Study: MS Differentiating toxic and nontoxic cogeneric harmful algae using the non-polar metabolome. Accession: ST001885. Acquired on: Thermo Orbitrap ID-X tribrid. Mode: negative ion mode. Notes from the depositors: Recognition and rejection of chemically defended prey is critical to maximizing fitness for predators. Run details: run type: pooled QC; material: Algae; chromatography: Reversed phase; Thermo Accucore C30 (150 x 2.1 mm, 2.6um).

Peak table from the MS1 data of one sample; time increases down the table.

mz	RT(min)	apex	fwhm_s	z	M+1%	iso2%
707.527	6.20	1.5e5	4	1	48	-
775.515	6.20	1.4e5	4	-	-	-
1108.588	6.20	1.2e5	3	-	-	-
1123.554	6.20	1.2e5	4	1	83	-
1396.766	6.20	4.9e5	4	1	79	36
1147.547	6.20	3.0e5	5	1	77	-
1028.561	6.20	1.8e5	4	1	102	-
1098.735	6.20	1.8e5	4	-	-	-
1004.543	6.20	1.6e5	6	-	-	-
1418.748	6.20	1.3e5	5	1	116	-
1161.562	6.20	1.3e5	5	1	110	-
933.683	6.21	5.2e5	6	1	72	24
1392.316	6.23	7.5e5	5	-	-	-
1014.726	6.23	3.7e5	4	1	79	27
954.705	6.23	3.3e5	6	1	64	28
959.699	6.23	1.7e5	6	1	89	-
1097.730	6.23	1.4e5	5	-	-	-
1311.302	6.24	3.3e5	5	1	127	-
1266.794	6.24	2.8e5	4	1	71	33
881.508	6.24	2.8e5	6	1	64	23
1339.320	6.24	2.1e5	4	1	96	58
1025.254	6.24	1.5e5	5	1	99	65
1338.319	6.24	1.4e5	4	-	-	-
165.041	6.25	6.5e5	4	-	-	-
223.029	6.25	5.3e5	5	-	-	-
935.519	6.25	3.7e5	6	1	81	-
1347.327	6.25	1.9e5	3	1	107	109
387.097	6.25	1.8e5	5	-	-	-
314.078	6.25	1.7e5	5	-	-	-
313.079	6.26	8.0e5	5	1	12	15
239.060	6.26	6.7e5	5	-	-	-
1393.315	6.26	4.7e5	5	1	56	27
469.030	6.26	1.3e5	7	-	-	-
240.060	6.26	1.3e5	4	-	-	-
996.676	6.28	3.1e5	5	1	67	32
1956.066	6.29	1.9e5	10	1	93	53
1474.346	6.30	1.2e5	4	-	-	-
1945.978	6.31	1.8e5	3	1	140	-
1101.468	6.31	5.1e5	3	1	77	43
977.462	6.31	2.2e5	5	1	71	65
1071.472	6.31	1.9e5	4	1	62	58
1073.710	6.31	1.5e5	14	-	-	-
992.488	6.32	4.5e5	4	1	27	-
827.514	6.32	2.4e5	5	1	60	-
980.462	6.32	1.4e5	4	-	-	-
825.531	6.33	4.3e5	5	1	47	13
1656.029	6.33	2.1e5	4	1	134	-
791.616	6.33	2.0e5	4	-	-	-
1123.713	6.34	3.5e5	4	1	96	27
773.630	6.34	3.1e5	9	-	-	-
756.547	6.34	2.4e5	5	-	-	-
1367.317	6.34	1.6e5	4	1	100	101
1381.862	6.35	1.3e5	5	1	76	-
1481.894	6.36	1.7e5	3	1	91	61
731.528	6.36	1.3e5	5	1	61	-
1955.066	6.37	2.2e5	4	-	-	-
1147.746	6.38	5.4e5	4	1	85	32
1281.831	6.38	3.0e5	4	1	82	40
818.592	6.38	2.2e5	4	1	61	-
851.641	6.38	1.3e5	4	1	61	-
813.598	6.38	1.2e5	4	-	-	-
1958.066	6.39	1.3e5	4	-	-	-
1049.709	6.39	1.2e5	10	-	-	-
1125.549	6.41	7.5e5	3	1	89	30
774.634	6.41	1.4e5	10	-	-	-
170.833	6.41	1.3e5	5	-	-	-
1348.765	6.41	1.2e5	6	1	82	-
1001.543	6.42	4.0e5	5	1	72	40
1031.439	6.42	2.6e5	7	1	64	-
1114.815	6.42	2.2e5	4	1	58	-
1316.809	6.43	4.3e5	4	1	76	36
1071.715	6.43	2.1e5	5	1	62	-
1141.686	6.43	1.7e5	5	1	66	-
173.435	6.43	1.8e5	7	-	-	-
1025.586	6.43	1.7e5	5	-	-	-
859.667	6.44	6.4e5	4	1	60	15
1210.005	6.44	5.9e5	3	1	71	34
725.499	6.44	5.6e5	3	1	60	-
833.652	6.44	5.3e5	5	1	51	18
815.626	6.44	3.2e5	5	1	47	-
1033.438	6.44	3.0e5	7	1	61	-
1307.847	6.44	2.4e5	4	1	103	40
1580.081	6.44	2.4e5	2	-	-	-
1361.963	6.44	1.8e5	3	1	110	77
724.503	6.44	1.8e5	3	-	-	-
1407.879	6.45	5.0e5	3	1	61	43
719.532	6.45	4.3e5	4	1	45	-
975.682	6.45	2.5e5	4	1	69	-
467.448	6.45	1.8e5	6	-	-	-
1235.024	6.45	1.7e5	3	-	-	-
1151.538	6.45	1.6e5	3	1	85	-
761.703	6.45	1.5e5	8	-	-	-
749.703	6.45	1.4e5	6	1	55	-
927.469	6.46	6.6e5	4	1	73	40
1455.913	6.46	5.3e5	4	1	104	54
1236.021	6.46	4.2e5	4	1	81	40
1520.105	6.46	3.5e5	3	1	125	70
722.594	6.46	2.5e5	4	1	57	-
613.505	6.46	2.3e5	3	1	51	-
999.697	6.46	2.1e5	6	-	-	-
174.956	6.46	1.5e5	49	-	-	-
677.645	6.46	1.5e5	9	-	-	-
1607.098	6.46	1.4e5	2	-	-	-
973.666	6.46	1.3e5	4	-	-	-
709.563	6.46	1.2e5	6	-	-	-
1047.715	6.47	8.3e5	4	1	66	20
710.594	6.47	5.7e5	4	1	47	-
719.583	6.47	5.5e5	4	1	51	14
901.693	6.47	3.1e5	6	1	62	37
629.492	6.47	1.9e5	3	-	-	-
647.635	6.47	1.5e5	5	1	62	-
551.542	6.47	1.4e5	5	-	-	-
248.961	6.48	3.6e5	5	-	-	-
973.679	6.48	3.4e5	5	1	64	-
1262.019	6.48	2.6e5	3	1	87	-
543.504	6.48	2.5e5	4	1	31	-
869.688	6.48	2.3e5	6	1	61	-
967.689	6.48	1.6e5	6	1	80	-
745.708	6.48	1.6e5	5	1	71	-
619.567	6.48	1.3e5	5	-	-	-
481.463	6.48	1.3e5	5	-	-	-
495.479	6.48	1.2e5	6	-	-	-
765.568	6.49	7.1e5	3	1	49	16
925.693	6.49	6.8e5	6	1	70	-
751.515	6.49	4.5e5	4	1	45	-
755.539	6.49	2.6e5	3	1	51	-
949.678	6.49	2.4e5	6	1	74	-
825.662	6.49	2.0e5	5	1	77	-
1234.044	6.49	1.8e5	3	1	81	-
745.599	6.49	1.7e5	4	1	50	-
947.662	6.49	1.6e5	5	1	76	-
750.519	6.49	1.5e5	4	-	-	-
747.724	6.49	1.5e5	4	-	-	-
987.715	6.49	1.2e5	6	-	-	-
593.082	6.49	1.2e5	8	-	-	-
565.556	6.49	1.2e5	9	-	-	-
985.700	6.49	1.2e5	6	1	96	-
705.677	6.50	4.3e5	4	1	56	-
1262.037	6.50	4.1e5	4	1	84	36
1288.036	6.50	3.1e5	3	1	87	48
1062.066	6.50	3.0e5	3	1	99	34
743.677	6.50	2.6e5	3	1	51	-
825.641	6.50	2.4e5	3	1	52	-
943.688	6.50	1.6e5	7	-	-	-
1274.102	6.50	1.3e5	2	-	-	-
691.661	6.50	1.2e5	8	-	-	-
293.176	6.51	4.4e5	7	1	18	-
809.575	6.51	4.4e5	4	1	59	14
877.608	6.51	4.0e5	4	1	51	-
801.662	6.51	3.4e5	3	1	69	-
951.709	6.51	2.8e5	4	1	69	34
723.578	6.51	2.2e5	3	-	-	-
1039.602	6.51	2.1e5	2	1	85	-
945.704	6.51	1.7e5	5	1	46	-
921.705	6.51	1.7e5	4	1	48	-
969.704	6.51	1.7e5	5	1	80	-
799.646	6.51	1.6e5	8	-	-	-
919.689	6.51	1.5e5	6	1	74	-
983.540	6.51	1.4e5	3	1	62	-
993.705	6.51	1.3e5	8	-	-	-
779.616	6.51	1.3e5	3	-	-	-
596.562	6.51	1.2e5	2	-	-	-
675.666	6.52	6.7e5	3	1	50	-
623.573	6.52	5.7e5	3	1	48	-
961.638	6.52	2.4e5	3	1	55	-
791.583	6.52	2.4e5	2	1	58	-
708.547	6.52	2.3e5	3	-	-	-
665.536	6.52	1.9e5	2	-	-	-
715.573	6.52	1.9e5	3	-	-	-
885.683	6.52	1.5e5	2	-	-	-
808.578	6.52	1.4e5	4	-	-	-
299.099	6.53	4.3e5	25	-	-	-
1084.729	6.53	3.0e5	4	1	60	-
907.602	6.53	2.0e5	3	1	53	-
1099.719	6.53	1.9e5	8	1	83	76
1331.848	6.53	1.7e5	4	1	91	-
405.017	6.54	1.8e5	22	-	-	-
1463.336	6.55	6.9e5	3	-	-	-
224.028	6.55	2.9e5	3	-	-	-
314.078	6.55	2.7e5	3	-	-	-
1173.292	6.55	1.6e5	4	1	83	-
166.040	6.55	1.4e5	3	-	-	-
1387.320	6.55	4.8e5	3	1	89	64
387.097	6.55	3.6e5	4	1	33	-
240.060	6.55	3.4e5	4	-	-	-
1509.325	6.55	3.3e5	3	1	126	-
1099.273	6.55	3.0e5	4	1	100	94
1358.749	6.55	2.6e5	5	1	72	-
667.879	6.55	1.7e5	3	2	49	-
1268.808	6.55	1.4e5	3	-	-	-
1125.729	6.56	1.7e5	3	1	83	-
1165.718	6.56	1.6e5	4	1	89	-
1546.366	6.56	1.3e5	3	1	144	-
337.029	6.56	1.2e5	14	-	-	-
765.483	6.58	7.2e5	3	-	-	-
844.595	6.58	6.1e5	2	-	-	-
1022.692	6.58	3.9e5	4	1	56	26
1012.574	6.58	3.3e5	2	-	-	-
961.714	6.58	1.2e5	3	-	-	-
997.699	6.59	3.4e5	4	1	68	-
1442.336	6.59	3.2e5	4	1	85	65
1441.335	6.59	1.5e5	3	-	-	-
1071.715	6.60	3.1e5	4	1	89	-
1123.746	6.61	3.6e5	5	1	83	-
737.594	6.62	1.8e5	6	1	53	-
706.680	6.62	1.5e5	6	-	-	-
983.540	6.63	7.3e5	3	1	58	-
1011.571	6.63	6.7e5	2	1	69	-
844.595	6.63	6.3e5	3	1	50	-
811.464	6.63	3.9e5	6	-	-	-
866.339	6.63	3.2e5	3	1	46	-
930.705	6.63	3.2e5	4	1	83	25
969.524	6.63	2.1e5	2	-	-	-
1061.450	6.63	2.0e5	4	1	61	99
763.609	6.63	1.9e5	3	1	44	-
1322.331	6.63	1.5e5	5	-	-	-
927.697	6.63	1.5e5	4	1	66	-
1359.879	6.63	1.4e5	6	1	74	-
988.493	6.63	1.3e5	3	-	-	-
999.694	6.64	3.6e5	6	1	73	-
1372.763	6.64	3.0e5	3	1	99	38
1169.918	6.64	1.4e5	3	1	78	-
231.932	6.64	1.4e5	10	-	-	-
675.666	6.65	4.7e5	6	1	69	19
674.886	6.65	2.8e5	3	2	71	-
953.713	6.65	2.7e5	4	-	-	-
1149.762	6.65	2.1e5	3	1	84	46
1011.607	6.65	1.8e5	3	1	83	-
1269.826	6.65	1.7e5	3	-	-	-
733.708	6.65	1.6e5	8	-	-	-
689.681	6.65	1.3e5	3	-	-	-
1437.887	6.65	1.2e5	3	1	92	-
825.662	6.66	5.0e5	4	1	52	-
1073.731	6.66	3.9e5	4	1	64	-
1232.843	6.66	2.3e5	3	1	68	-
851.677	6.66	1.5e5	4	1	70	-
195.811	6.66	1.5e5	4	-	-	-
803.750	6.66	1.3e5	4	1	62	-
1168.812	6.66	1.2e5	3	-	-	-
1125.762	6.67	6.8e5	3	1	78	26
1078.711	6.67	4.1e5	4	1	88	26
704.584	6.67	2.9e5	3	1	46	-
1079.715	6.67	2.7e5	3	1	40	-
1597.069	6.67	2.7e5	3	1	69	59
197.808	6.67	2.1e5	3	-	-	-
805.632	6.67	1.4e5	2	-	-	-
314.078	6.68	2.8e5	4	-	-	-
1621.386	6.68	2.4e5	3	1	61	62
173.435	6.68	2.0e5	6	-	-	-
1039.747	6.68	1.6e5	4	1	75	-
951.236	6.68	1.4e5	3	-	-	-
165.041	6.69	8.2e5	4	-	-	-
1174.292	6.69	2.8e5	4	1	71	44
240.060	6.69	2.7e5	3	-	-	-
1173.292	6.69	2.3e5	4	-	-	-
1585.344	6.69	1.8e5	3	1	63	-
225.025	6.69	1.5e5	5	-	-	-
1620.385	6.69	1.3e5	4	-	-	-
1463.341	6.70	2.1e5	5	1	79	-
1483.943	6.70	1.9e5	4	1	111	73
1537.354	6.71	3.2e5	3	1	115	95
1515.354	6.71	1.6e5	2	1	127	-
1182.827	6.72	4.2e5	3	1	51	26
799.646	6.72	2.4e5	6	1	56	-
1520.353	6.72	1.6e5	2	-	-	-
226.995	6.72	1.2e5	7	-	-	-
946.692	6.73	4.1e5	4	1	52	24
705.576	6.74	2.4e5	3	1	50	-
1282.857	6.74	1.9e5	3	1	81	-
1021.736	6.74	1.8e5	4	1	93	-
801.662	6.75	4.9e5	3	1	45	-
1003.713	6.75	3.8e5	4	1	69	-
1045.805	6.75	2.9e5	5	1	79	27
1103.745	6.75	2.7e5	3	1	81	-
1387.965	6.75	1.4e5	4	1	97	-
1045.532	6.76	5.7e5	3	1	88	39
1409.895	6.76	4.4e5	4	1	89	45
1001.697	6.76	3.1e5	3	1	54	-
1048.532	6.76	2.6e5	3	-	-	-
856.689	6.76	2.6e5	3	1	53	-
903.636	6.76	1.9e5	3	1	72	-
1245.826	6.76	1.4e5	3	1	71	-
887.699	6.77	2.7e5	3	1	62	-
861.683	6.77	1.7e5	3	1	75	-
1694.404	6.77	1.3e5	3	1	114	-
1359.879	6.78	2.4e5	4	1	84	42
1611.374	6.78	2.1e5	3	1	137	-
1102.765	6.78	1.9e5	4	1	42	-
905.640	6.79	1.8e5	4	1	60	-
1309.863	6.79	1.5e5	4	1	85	47
314.078	6.79	2.7e5	8	-	-	-
1247.311	6.79	2.2e5	4	1	71	91
224.028	6.79	2.2e5	8	-	-	-
952.236	6.79	1.4e5	4	1	76	49
1033.724	6.79	1.3e5	3	1	57	-
1590.374	6.80	2.7e5	3	1	99	83
1001.710	6.80	2.2e5	5	1	59	-
1281.832	6.80	1.6e5	4	1	76	-
1059.820	6.80	1.4e5	3	1	72	-
1589.374	6.80	1.2e5	4	-	-	-
959.740	6.80	1.2e5	3	-	-	-
1193.750	6.82	5.8e5	3	1	77	30
717.713	6.83	3.3e5	3	1	62	-
977.710	6.83	2.8e5	6	1	49	-
829.693	6.83	2.7e5	3	1	74	-
827.677	6.83	2.2e5	3	1	62	-
1005.756	6.83	1.9e5	3	1	79	-
689.682	6.83	1.4e5	4	1	51	-
805.766	6.83	1.3e5	4	-	-	-
684.547	6.84	4.2e5	2	-	-	-
747.724	6.84	2.1e5	3	1	58	-
1768.423	6.84	1.2e5	3	1	89	104
1093.719	6.84	1.2e5	3	1	77	-
775.755	6.84	1.2e5	7	1	60	-
1045.532	6.85	7.6e5	4	1	80	37
1025.254	6.85	1.9e5	4	1	79	74
789.771	6.85	1.4e5	3	-	-	-
1917.461	6.85	1.4e5	4	1	95	94
1417.933	6.85	1.2e5	8	-	-	-
1183.768	6.86	3.5e5	3	1	67	-
607.578	6.86	2.6e5	4	-	-	-
297.047	6.86	2.2e5	17	-	-	-
1322.330	6.86	2.0e5	4	1	92	68
241.057	6.86	1.5e5	4	-	-	-
1321.330	6.86	1.5e5	4	-	-	-
165.041	6.87	8.2e5	9	-	-	-
1177.794	6.87	4.9e5	3	1	69	33
1171.732	6.87	3.1e5	4	1	84	-
231.932	6.87	2.7e5	8	-	-	-
1054.744	6.87	2.6e5	7	-	-	-
315.075	6.87	2.0e5	4	-	-	-
173.436	6.87	1.7e5	9	-	-	-
387.097	6.87	1.6e5	7	-	-	-
1687.393	6.87	1.6e5	3	1	55	49
1099.273	6.87	1.5e5	3	-	-	-
917.652	6.87	1.3e5	3	1	66	-
1128.781	6.88	5.3e5	3	-	-	-
1222.858	6.88	3.8e5	4	1	61	29
1335.879	6.88	2.9e5	3	1	64	38
1664.393	6.88	2.3e5	3	1	103	-
926.722	6.88	1.8e5	4	1	66	-
1027.725	6.89	7.4e5	7	1	73	42
879.709	6.89	2.3e5	4	1	59	-
1106.789	6.90	1.3e5	3	1	82	-
1077.762	6.91	4.8e5	4	1	73	24
853.693	6.91	4.8e5	4	1	63	-
1053.741	6.91	2.8e5	7	-	-	-
905.725	6.91	1.4e5	4	1	56	-
1210.858	6.91	6.1e5	3	1	86	29
1396.350	6.92	1.2e5	7	1	77	-
158.975	6.93	3.2e5	6	-	-	-
1031.745	6.93	1.8e5	3	1	59	-
1685.399	6.93	1.5e5	5	1	97	-
1807.402	6.93	1.4e5	3	1	74	84
1100.274	6.93	1.2e5	9	-	-	-
1760.414	6.94	3.0e5	4	1	95	98
1073.836	6.94	1.9e5	4	1	64	-
894.371	6.94	1.2e5	3	-	-	-
1222.910	6.95	1.4e5	3	1	80	-
173.435	6.96	1.4e5	8	-	-	-
927.694	6.96	1.2e5	7	1	84	-
953.710	6.97	2.9e5	6	1	64	22
1751.428	6.98	8.1e5	3	-	-	-
1262.941	6.98	2.3e5	3	1	97	34
248.961	6.98	1.5e5	5	-	-	-
1834.434	7.00	1.5e5	4	1	132	-
1537.901	7.01	4.5e5	4	1	97	52
1040.791	7.01	3.5e5	4	1	74	29
1812.432	7.02	1.2e5	3	1	123	96
944.736	7.03	1.4e5	4	1	75	-
1121.750	7.03	3.3e5	3	1	85	27
1094.838	7.03	1.5e5	3	-	-	-
1825.447	7.04	6.3e5	3	1	148	-
1185.784	7.04	3.8e5	3	1	71	32
945.683	7.04	2.9e5	4	1	53	22
654.604	7.05	5.2e5	4	1	39	-
1147.765	7.05	2.2e5	5	1	89	35
1379.896	7.05	1.3e5	4	1	101	65
1105.794	7.06	5.5e5	4	1	77	27
1028.791	7.06	2.3e5	4	1	68	28
1231.841	7.07	2.2e5	4	1	81	38
1273.813	7.07	1.4e5	3	1	84	-
1148.810	7.08	1.7e5	3	1	46	-
1083.832	7.08	1.2e5	3	-	-	-
1111.768	7.09	2.1e5	3	1	68	-
1259.851	7.09	1.4e5	6	-	-	-
1596.120	7.10	1.8e5	3	1	82	48
1034.789	7.11	5.1e5	3	1	70	30
1899.465	7.12	4.6e5	3	1	152	-
713.574	7.12	4.6e5	2	1	44	-
609.594	7.13	2.9e5	3	1	39	-
933.756	7.13	1.7e5	3	1	71	-
1355.897	7.14	1.5e5	3	1	78	-
1068.822	7.15	5.5e5	5	1	72	27
1082.829	7.15	4.3e5	8	-	-	-
1060.768	7.15	1.8e5	3	1	74	-
1037.780	7.16	2.2e5	4	1	70	21
981.741	7.18	5.5e5	7	1	66	23
1007.756	7.18	1.9e5	6	1	60	-
955.725	7.18	1.8e5	7	1	65	-
